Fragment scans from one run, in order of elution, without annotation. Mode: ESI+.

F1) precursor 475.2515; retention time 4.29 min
strong (>30%): 147.0439 177.0547
medium (5-30%): 145.0283 191.9865 192.9901 475.2527
weak (<5%): 119.0496 148.0470 219.9815 220.9840

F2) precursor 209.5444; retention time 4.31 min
strong (>30%): 56.9646 91.0539 119.0489 147.0438
medium (5-30%): 124.9907 143.0013
weak (<5%): 65.0384 95.0489 141.0220 170.9966

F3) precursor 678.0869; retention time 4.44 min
strong (>30%): 354.9897 370.9854 382.9850 383.9934 388.9969 395.9924 409.0004 411.9879 426.0034 438.0029

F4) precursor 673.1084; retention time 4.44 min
strong (>30%): 354.9897 383.9936 385.0005 402.0040 409.0006 426.0032 427.0111 438.0033 487.0319 522.0446

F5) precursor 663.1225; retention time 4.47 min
strong (>30%): 369.0278 387.0386 399.0383 417.0490
medium (5-30%): 327.0167 345.0277 471.0600 489.0700 533.0963 635.1291

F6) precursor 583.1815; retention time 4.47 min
strong (>30%): 314.0739 315.0764 316.0791 317.0812 399.0978 401.1024 417.1076 418.1104 419.1133 437.1240

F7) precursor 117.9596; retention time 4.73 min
strong (>30%): 58.0649 59.0727
medium (5-30%): 76.9326
weak (<5%): 59.9299 94.9432 95.0487

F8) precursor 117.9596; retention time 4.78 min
strong (>30%): 58.0649 59.0727
medium (5-30%): 76.9327
weak (<5%): 59.9300 94.9432 95.0488

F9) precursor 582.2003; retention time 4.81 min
strong (>30%): 383.1486
medium (5-30%): 167.0696 229.0857 263.1058 291.1013 319.0957 323.1273 351.1219 353.1004 368.1245

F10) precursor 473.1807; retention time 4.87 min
strong (>30%): 137.0603 157.0654 261.0926
medium (5-30%): 145.0655 161.0606 162.0686 169.0656 233.0979 249.0919 281.1187

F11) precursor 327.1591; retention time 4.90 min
strong (>30%): 133.0653 137.0603 163.0762
medium (5-30%): 103.0545 105.0703 131.0497 135.0810 145.0656 151.0760
weak (<5%): 121.0651

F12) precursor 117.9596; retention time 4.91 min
strong (>30%): 58.0648 59.0727
weak (<5%): 59.9300 76.9326 94.9432

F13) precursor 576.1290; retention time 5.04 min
strong (>30%): 353.0312
medium (5-30%): 208.9895 234.9899 250.9997 262.9998 339.0301 354.0542 364.0237 379.0478 409.0573

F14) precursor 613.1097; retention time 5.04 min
strong (>30%): 128.9726 145.0038 318.0491
medium (5-30%): 127.9771
weak (<5%): 249.8646 255.0571 362.7978

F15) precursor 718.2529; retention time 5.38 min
strong (>30%): 153.0564 167.0726 325.1117 326.1152
medium (5-30%): 154.0598 177.0571 181.0881 209.0838 223.0455 327.1208

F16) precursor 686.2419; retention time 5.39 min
strong (>30%): 686.2403
medium (5-30%): 184.0576 328.1000 452.1528
weak (<5%): 165.1163 177.0543 239.7982 256.0790

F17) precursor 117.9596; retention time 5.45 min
strong (>30%): 58.0649 59.0727
weak (<5%): 59.9300 76.9327 94.9433 95.0487

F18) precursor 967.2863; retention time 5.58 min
strong (>30%): 177.0545 313.0709
medium (5-30%): 131.0490 147.0438 163.0753 175.0391 201.0541 283.0608 325.1089 337.1084

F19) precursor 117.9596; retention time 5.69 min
strong (>30%): 58.0649 59.0727
weak (<5%): 59.9300 76.9327 94.9433

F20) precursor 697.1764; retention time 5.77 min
strong (>30%): 175.0390 219.0654 265.0707 313.0708
medium (5-30%): 147.0439 177.0547 201.0543 271.0601 283.0598 295.0606

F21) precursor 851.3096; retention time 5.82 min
strong (>30%): 175.0365 205.0477 471.1624 851.3038
medium (5-30%): 153.0545 329.0646 415.1354 429.1515 441.1527 655.2360

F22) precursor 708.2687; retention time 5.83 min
strong (>30%): 167.0738 213.0957 427.1848
medium (5-30%): 137.0625 231.1070 243.1073 273.1184 384.1662 397.1742 409.1732

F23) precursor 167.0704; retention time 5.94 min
strong (>30%): 84.9593
medium (5-30%): 56.9645 102.9698
weak (<5%): 78.0460 120.9805 123.0437

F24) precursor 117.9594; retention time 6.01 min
strong (>30%): 58.0649 59.0727
weak (<5%): 59.9299 76.9326 94.9432

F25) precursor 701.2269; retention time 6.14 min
strong (>30%): 167.0727
medium (5-30%): 153.0567 165.0571 175.0781 177.0573 187.0781 191.0729 197.0836 307.1015 321.1169

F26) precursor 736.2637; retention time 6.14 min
strong (>30%): 153.0568 167.0728 177.0575 209.0841 325.1122 357.1389
medium (5-30%): 149.0618 181.0887 307.1017 339.1281

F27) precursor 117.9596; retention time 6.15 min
strong (>30%): 58.0648 59.0727
weak (<5%): 59.9299 76.9326 94.9431 95.0487

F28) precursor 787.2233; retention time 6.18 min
strong (>30%): 133.0280 313.0706
medium (5-30%): 147.0437 149.0594 165.0543 175.0387 177.0544 201.0541 283.0607 325.1064

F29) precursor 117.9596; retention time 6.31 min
strong (>30%): 58.0652 59.0730
weak (<5%): 59.9303 76.9331 94.9438

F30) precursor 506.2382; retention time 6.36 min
strong (>30%): 383.1490
medium (5-30%): 167.0706 217.0862 229.0862 279.1017 291.1013 330.1098 339.1235 351.1213 368.1250

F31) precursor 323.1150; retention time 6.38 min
strong (>30%): 174.0525
medium (5-30%): 131.0489 133.0646 135.0436 137.0592 149.0600 161.0595 172.0565 199.0761

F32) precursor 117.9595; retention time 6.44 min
strong (>30%): 58.0652 59.0731
weak (<5%): 59.9303 76.9331 94.9438 95.0494

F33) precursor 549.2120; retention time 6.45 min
strong (>30%): 271.0601
medium (5-30%): 137.0593 161.0586 167.0697 295.0956
weak (<5%): 307.0946 315.0982 335.1260 346.1208 478.1628

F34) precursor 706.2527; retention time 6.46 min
strong (>30%): 137.0616 175.0781
medium (5-30%): 149.0614 167.0732 177.0565 187.0776 191.0726 264.1277 517.1917 584.0164

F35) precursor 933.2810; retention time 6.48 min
strong (>30%): 205.0495 313.0710
medium (5-30%): 104.8720 133.0285 135.9818 137.0587 177.0538 191.0700 228.7983 355.1187

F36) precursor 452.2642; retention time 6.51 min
strong (>30%): 137.0603 138.0636 181.0868 182.0903
medium (5-30%): 151.0760 166.0630 203.1070 204.1100 208.1044 357.1670

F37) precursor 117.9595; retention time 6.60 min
strong (>30%): 58.0648 59.0727
weak (<5%): 59.9300 76.9326 94.9432

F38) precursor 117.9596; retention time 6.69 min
strong (>30%): 58.0648 59.0727
weak (<5%): 59.9299 76.9326 94.9431 95.0488

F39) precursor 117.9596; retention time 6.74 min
strong (>30%): 58.0653 59.0731
weak (<5%): 59.9304 76.9331 94.9439 95.0495

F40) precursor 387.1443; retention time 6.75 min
strong (>30%): 137.0603
medium (5-30%): 151.0396 167.0710 181.0506 191.0713
weak (<5%): 131.0498 143.0494 173.0609 181.0871 205.0873

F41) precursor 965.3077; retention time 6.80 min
strong (>30%): 167.0702 177.0547 313.0706
medium (5-30%): 145.0284 271.0602
weak (<5%): 181.0861 193.0860 211.0967 295.0601 415.1027

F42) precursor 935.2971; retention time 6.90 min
strong (>30%): 137.0597 177.0547 313.0708
medium (5-30%): 145.0284 271.0604
weak (<5%): 295.0596 314.0738 337.0704 379.0801 415.1013

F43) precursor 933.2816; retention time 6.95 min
strong (>30%): 313.0706 325.1065 337.1067
medium (5-30%): 137.0594 201.0542 265.0854 277.0858 293.0812 305.0808 307.0968

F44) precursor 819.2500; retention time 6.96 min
strong (>30%): 167.0703 177.0547 313.0707
medium (5-30%): 145.0283
weak (<5%): 149.0595 181.0859 193.0861 271.0600 283.0605 295.0607

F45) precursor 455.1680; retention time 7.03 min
strong (>30%): 202.0595 293.1721
medium (5-30%): 103.0656 217.0824

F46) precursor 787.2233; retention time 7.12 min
strong (>30%): 305.0809 313.0706 325.1065
medium (5-30%): 137.0597 201.0545 265.0856 277.0862 293.0812 307.0966 337.1066

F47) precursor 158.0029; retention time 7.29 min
strong (>30%): 78.9966 97.0072
medium (5-30%): 60.9862 74.9372 75.9350 92.9477 93.9456 106.9916 115.9638 125.0022

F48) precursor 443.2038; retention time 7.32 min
strong (>30%): 189.0518 443.2036
medium (5-30%): 413.1583 428.1805
weak (<5%): 69.8811 111.0412 159.0413 190.0597 204.0760 340.1266

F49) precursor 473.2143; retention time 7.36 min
strong (>30%): 189.0520 473.2156
medium (5-30%): 190.0603 204.0756 443.1671 458.1920
weak (<5%): 112.8524 291.1196 309.1733

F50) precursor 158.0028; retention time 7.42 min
strong (>30%): 78.9966 97.0072
medium (5-30%): 60.9862 74.9372 75.9350 92.9478 93.9455 95.0849 106.9915 125.0022

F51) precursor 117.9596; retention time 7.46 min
strong (>30%): 58.0649 59.0727
weak (<5%): 76.9326 94.9433 95.0489

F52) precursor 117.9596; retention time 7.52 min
strong (>30%): 58.0649 59.0727
weak (<5%): 59.9300 76.9327 94.9432 95.0489

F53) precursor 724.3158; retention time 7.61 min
strong (>30%): 360.0953 522.1506
medium (5-30%): 315.0606 327.1132 489.1707

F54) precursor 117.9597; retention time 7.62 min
strong (>30%): 58.0649 59.0727
weak (<5%): 59.9300 76.9327 94.9432 95.0488

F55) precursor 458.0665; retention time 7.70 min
strong (>30%): 135.0441 192.9947 236.9847
medium (5-30%): 160.0519 194.9739 208.9897 223.9769 231.0106 275.0003 280.0033

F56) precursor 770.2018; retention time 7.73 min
strong (>30%): 135.0438 313.0162 382.0500 516.0865
medium (5-30%): 351.0314 381.0424 395.0582 396.0667 412.0605 531.1102

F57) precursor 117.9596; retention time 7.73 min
strong (>30%): 58.0649 59.0728
weak (<5%): 76.9328 94.9433 95.0490

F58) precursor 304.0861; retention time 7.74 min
strong (>30%): 180.8880 208.8829 226.8935
medium (5-30%): 162.8771 179.0009 190.8721
weak (<5%): 149.1865 155.8526 208.9029 231.8988

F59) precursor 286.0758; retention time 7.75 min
strong (>30%): 160.9911 179.0019 197.0124
medium (5-30%): 127.0066 145.0172
weak (<5%): 73.9756 248.0363 266.0465

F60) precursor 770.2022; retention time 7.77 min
strong (>30%): 135.0441 313.0164 382.0501 516.0864 522.1426
medium (5-30%): 351.0315 360.0898 412.0605 418.0707 531.1097

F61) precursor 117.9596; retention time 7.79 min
strong (>30%): 58.0649 59.0727
weak (<5%): 76.9327 94.9433 95.0489

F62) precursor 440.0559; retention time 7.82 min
strong (>30%): 160.0515 192.9944 194.9735 208.9892 236.9844
medium (5-30%): 130.0408 135.0435 212.9851 220.9889 223.9770

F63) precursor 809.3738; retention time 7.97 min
strong (>30%): 135.0441 181.0862
medium (5-30%): 163.0754 166.0626 201.0911 207.1019 233.1180 338.1514 354.1460 369.1698

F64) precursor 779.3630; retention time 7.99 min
strong (>30%): 135.0437 181.0857
medium (5-30%): 151.0751 163.0750 201.0906 207.1013 233.1173 338.1506 354.1454 369.1692

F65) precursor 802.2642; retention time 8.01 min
strong (>30%): 151.0752 208.9897 293.0471 311.0574 353.0460 368.0697 428.0914 430.1062
medium (5-30%): 416.0910 434.1012

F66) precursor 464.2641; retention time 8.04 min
strong (>30%): 181.0858 182.0892
medium (5-30%): 151.0753 152.0787
weak (<5%): 166.0625 216.1102

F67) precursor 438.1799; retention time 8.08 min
strong (>30%): 181.0856 182.0890 183.0912
medium (5-30%): 151.0751 152.0784
weak (<5%): 153.0807 166.0621 219.1015 220.1049

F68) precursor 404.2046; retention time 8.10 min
strong (>30%): 181.0859 182.0893 183.0914 184.0939
medium (5-30%): 151.0751 152.0784 153.0805 167.0693 168.0729
weak (<5%): 178.0944

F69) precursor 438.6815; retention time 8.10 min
strong (>30%): 181.0856 182.0891 183.0912
medium (5-30%): 151.0750 152.0783
weak (<5%): 148.0515 153.0804 166.0619

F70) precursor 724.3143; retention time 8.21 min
strong (>30%): 360.0954 522.1508
medium (5-30%): 296.0962 315.0611 327.1138 342.0818 489.1700 724.3245
weak (<5%): 261.2491 283.0901

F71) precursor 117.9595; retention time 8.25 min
strong (>30%): 58.0649 59.0727
weak (<5%): 59.9300 76.9326 94.9432 95.0487

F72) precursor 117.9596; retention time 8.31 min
strong (>30%): 58.0649 59.0727
weak (<5%): 59.9299 76.9326 94.9433 95.0488

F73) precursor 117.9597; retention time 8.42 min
strong (>30%): 58.0648 59.0727
weak (<5%): 59.9300 76.9326 94.9431 95.0488

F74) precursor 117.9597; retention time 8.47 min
strong (>30%): 58.0649 59.0727
weak (<5%): 59.9300 76.9327 94.9433 95.0489

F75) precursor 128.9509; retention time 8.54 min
strong (>30%): 69.0444
medium (5-30%): 55.9341 69.9336 87.9439 105.9548

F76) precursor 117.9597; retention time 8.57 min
strong (>30%): 58.0649 59.0727
medium (5-30%): 76.9327
weak (<5%): 59.9300 94.9431 95.0488

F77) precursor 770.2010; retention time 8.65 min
strong (>30%): 135.0438 276.0082 277.0158 352.0387 414.0759
medium (5-30%): 191.9864 207.9816 295.0267 382.0500 412.0601

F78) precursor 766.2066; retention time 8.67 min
strong (>30%): 135.0438
medium (5-30%): 136.0472 151.0752 352.0380 387.0746 398.0668 400.1154 411.1116 412.1149 414.0752

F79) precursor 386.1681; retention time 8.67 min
strong (>30%): 135.0439 136.0474
medium (5-30%): 174.0633 181.0860 182.0896
weak (<5%): 166.0619 167.0660 173.0598 199.0750 200.0789

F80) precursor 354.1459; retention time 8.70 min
strong (>30%): 135.0441
medium (5-30%): 151.0755 160.0520 176.0835 189.0912 201.0911
weak (<5%): 145.0649 161.0598 175.0757 191.0705

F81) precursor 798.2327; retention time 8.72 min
strong (>30%): 135.0436 151.0749 208.9894 293.0473 294.0505 379.0604 396.0654 397.0711 428.0915 429.0950

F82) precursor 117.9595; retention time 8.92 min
strong (>30%): 58.0648 59.0727
medium (5-30%): 76.9326
weak (<5%): 59.9300 94.9432 95.0487

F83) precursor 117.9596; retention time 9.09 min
strong (>30%): 58.0648 59.0727
medium (5-30%): 76.9326
weak (<5%): 59.9299 94.9432 95.0488

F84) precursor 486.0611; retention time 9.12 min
strong (>30%): 135.0437 190.0621 233.0810
medium (5-30%): 148.0513 202.0616 203.0698 205.0853 390.0176 392.0344 395.0226

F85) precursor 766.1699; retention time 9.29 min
strong (>30%): 135.0438 276.0078 277.0157 362.0226 380.0337 412.0598
medium (5-30%): 191.9864 207.9815 295.0263 352.0382

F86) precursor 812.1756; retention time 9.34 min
strong (>30%): 135.0439 203.0701 277.0160 362.0228 380.0340 412.0602
medium (5-30%): 160.0518 207.9817 276.0082 410.0448

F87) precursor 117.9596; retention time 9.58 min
strong (>30%): 58.0649 59.0727
weak (<5%): 59.9300 76.9327 94.9433 95.0489

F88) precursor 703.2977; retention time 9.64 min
strong (>30%): 657.2695 658.2773 685.3016
medium (5-30%): 497.1929 556.2075 557.2160 629.2380 630.2456 633.2697 659.2830

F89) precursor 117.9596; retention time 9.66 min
strong (>30%): 58.0648 59.0726
medium (5-30%): 76.9325
weak (<5%): 59.9299 94.9431 95.0487

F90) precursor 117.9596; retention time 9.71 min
strong (>30%): 58.0648 59.0726
weak (<5%): 59.9299 76.9326 94.9431 95.0487

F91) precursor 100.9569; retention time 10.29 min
strong (>30%): 59.0601
medium (5-30%): 58.0285 60.0441
weak (<5%): 58.0652

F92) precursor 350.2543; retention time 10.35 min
strong (>30%): 105.0734 115.0942 133.1049 143.0893 171.1211
medium (5-30%): 87.0626 91.0212 107.0527 109.0320 135.0843

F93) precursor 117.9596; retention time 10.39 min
strong (>30%): 58.0648 59.0726
medium (5-30%): 76.9326
weak (<5%): 59.9299 70.0648 94.9432 95.0487

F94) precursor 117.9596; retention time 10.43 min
strong (>30%): 58.0649 59.0727
medium (5-30%): 76.9326
weak (<5%): 59.9300 94.9432 95.0488

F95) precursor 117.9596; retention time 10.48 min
strong (>30%): 58.0649 59.0727
medium (5-30%): 76.9326
weak (<5%): 59.9299 94.9432 95.0488

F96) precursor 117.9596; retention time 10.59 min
strong (>30%): 58.0648 59.0727
medium (5-30%): 76.9326
weak (<5%): 59.9299 94.9432 95.0487

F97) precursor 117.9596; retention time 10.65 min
strong (>30%): 58.0649 59.0727
medium (5-30%): 76.9326
weak (<5%): 59.9299 94.9432 95.0487

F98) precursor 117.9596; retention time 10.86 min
strong (>30%): 58.0649 59.0727
medium (5-30%): 76.9326
weak (<5%): 59.9300 94.9431 95.0488

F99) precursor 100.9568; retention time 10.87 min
strong (>30%): 59.0601
medium (5-30%): 58.0287 60.0441

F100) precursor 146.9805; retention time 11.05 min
strong (>30%): 64.9270
medium (5-30%): 79.0539 105.9534 123.9641
weak (<5%): 91.0539 95.0488 105.0694 106.0648 124.0146 132.0680

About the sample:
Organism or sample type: Piper nigrum
Method: Orbitrap ID-X, LC-MS/MS
Data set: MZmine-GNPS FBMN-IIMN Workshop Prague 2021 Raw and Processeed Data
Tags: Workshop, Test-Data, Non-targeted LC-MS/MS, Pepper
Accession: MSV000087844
